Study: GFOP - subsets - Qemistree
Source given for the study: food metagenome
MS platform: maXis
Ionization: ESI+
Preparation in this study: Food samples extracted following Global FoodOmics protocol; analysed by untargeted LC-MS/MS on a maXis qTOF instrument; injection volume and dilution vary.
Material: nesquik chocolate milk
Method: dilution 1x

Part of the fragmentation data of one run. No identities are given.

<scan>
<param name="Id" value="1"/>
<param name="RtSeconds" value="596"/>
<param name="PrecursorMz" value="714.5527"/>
<x>577.5166 575.5056 534.4929 517.4772 516.4783 280.2617 263.2542 262.2524 250.2535 184.0725</x>
<RelativeIntensity>20 12 13 7 18 10 16 100 13 61</RelativeIntensity>
</scan>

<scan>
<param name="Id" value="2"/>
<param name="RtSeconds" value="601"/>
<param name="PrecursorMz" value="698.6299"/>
<x>601.5106 600.5063 599.5036 561.5264 364.2616 340.2911 339.2901 279.2677 265.2516 184.0726</x>
<RelativeIntensity>12 7 26 11 11 11 100 10 12 52</RelativeIntensity>
</scan>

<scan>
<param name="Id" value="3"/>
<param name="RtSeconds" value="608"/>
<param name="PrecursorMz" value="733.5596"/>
<x>731.5906 730.5733 593.5400 592.5374 591.5368 339.2850 338.2758 185.0759 184.0728 124.9995</x>
<RelativeIntensity>2 2 2 11 29 3 2 5 100 2</RelativeIntensity>
</scan>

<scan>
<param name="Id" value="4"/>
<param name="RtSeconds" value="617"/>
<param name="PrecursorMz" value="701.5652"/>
<x>701.5684 601.5188 563.5421 365.1021 364.2607 340.2945 339.2896 279.2651 185.0757 184.0727</x>
<RelativeIntensity>58 11 9 9 8 8 45 5 6 100</RelativeIntensity>
</scan>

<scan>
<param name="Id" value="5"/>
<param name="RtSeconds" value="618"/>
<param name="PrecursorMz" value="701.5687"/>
<x>701.5707 601.5170 600.5125 563.5388 365.1067 364.2626 340.2926 339.2899 185.0747 184.0730</x>
<RelativeIntensity>72 6 5 12 11 13 7 49 10 100</RelativeIntensity>
</scan>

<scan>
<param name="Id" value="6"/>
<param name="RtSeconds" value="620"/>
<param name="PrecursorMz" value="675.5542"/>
<x>675.5536 575.5027 565.5179 537.4901 433.3287 419.3125 411.3477 397.3318 383.3138 184.0725</x>
<RelativeIntensity>100 6 4 5 4 5 7 9 4 34</RelativeIntensity>
</scan>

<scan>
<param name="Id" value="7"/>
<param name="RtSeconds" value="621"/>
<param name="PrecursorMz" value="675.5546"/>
<x>675.5537 576.5069 575.5047 565.5159 537.4849 419.3119 411.3491 397.3343 383.3158 184.0737</x>
<RelativeIntensity>100 5 10 5 6 6 5 10 5 42</RelativeIntensity>
</scan>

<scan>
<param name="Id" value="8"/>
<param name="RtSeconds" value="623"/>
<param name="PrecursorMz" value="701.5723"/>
<x>701.5707 564.5367 563.5394 520.5103 397.3281 339.2899 282.2805 265.2679 264.2684 184.0732</x>
<RelativeIntensity>100 9 23 8 7 35 12 11 59 82</RelativeIntensity>
</scan>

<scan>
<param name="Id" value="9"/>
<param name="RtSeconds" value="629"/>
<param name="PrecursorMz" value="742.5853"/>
<x>604.5392 603.5347 562.5204 545.5157 544.5076 280.2624 263.2565 262.2538 185.0778 184.0735</x>
<RelativeIntensity>6 14 3 2 4 3 4 18 5 100</RelativeIntensity>
</scan>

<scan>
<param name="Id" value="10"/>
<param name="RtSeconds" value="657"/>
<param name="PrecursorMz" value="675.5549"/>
<x>675.5512 673.6306 673.4703 672.6362 577.5171 575.4987 566.5235 565.5338 383.3151 184.0724</x>
<RelativeIntensity>100 7 7 9 11 9 5 8 6 18</RelativeIntensity>
</scan>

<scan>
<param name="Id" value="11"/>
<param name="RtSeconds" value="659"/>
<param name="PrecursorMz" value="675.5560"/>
<x>675.5561 673.6326 672.6241 587.5002 577.5186 575.5040 565.5220 397.3279 369.3024 184.0730</x>
<RelativeIntensity>100 6 6 5 8 7 8 9 5 12</RelativeIntensity>
</scan>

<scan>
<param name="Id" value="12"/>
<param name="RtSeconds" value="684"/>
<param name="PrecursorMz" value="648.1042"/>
<x>648.1081 633.6432 632.6348 614.6295 368.3914 283.2866 282.2796 265.2725 264.2681 252.2687</x>
<RelativeIntensity>22 3 10 3 4 3 25 15 100 13</RelativeIntensity>
</scan>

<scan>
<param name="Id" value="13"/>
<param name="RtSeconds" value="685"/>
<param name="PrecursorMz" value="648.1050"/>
<x>648.1069 633.6405 632.6292 614.6194 467.3109 368.3909 282.2794 265.2714 264.2680 252.2701</x>
<RelativeIntensity>19 3 7 3 2 3 18 15 100 12</RelativeIntensity>
</scan>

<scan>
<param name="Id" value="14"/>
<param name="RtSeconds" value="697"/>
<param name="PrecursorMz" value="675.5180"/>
<x>675.5215 673.5115 587.4691 419.2812 355.2836 321.2380 293.2081</x>
<RelativeIntensity>100 6 7 9 6 10 8</RelativeIntensity>
</scan>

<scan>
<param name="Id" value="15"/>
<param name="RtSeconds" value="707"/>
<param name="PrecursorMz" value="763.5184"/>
<x>761.5894 760.5869 663.4500 185.0755 184.0733 124.9992 102.0733 101.0707 97.0754 86.0964</x>
<RelativeIntensity>8 12 2 5 100 2 3 73 1 1</RelativeIntensity>
</scan>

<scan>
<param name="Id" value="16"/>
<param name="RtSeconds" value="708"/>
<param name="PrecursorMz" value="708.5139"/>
<x>664.4590 663.4559 609.4000 608.3962 607.3929 552.3337 551.3295 496.2693 495.2669 439.2056</x>
<RelativeIntensity>38 84 9 45 100 36 97 26 81 13</RelativeIntensity>
</scan>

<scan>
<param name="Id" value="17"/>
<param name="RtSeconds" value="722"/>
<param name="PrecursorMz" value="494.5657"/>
<x>494.5665 270.3196</x>
<RelativeIntensity>100 4</RelativeIntensity>
</scan>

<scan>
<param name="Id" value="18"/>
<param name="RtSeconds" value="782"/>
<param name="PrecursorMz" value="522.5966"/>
<x>522.5979 520.5847</x>
<RelativeIntensity>100 17</RelativeIntensity>
</scan>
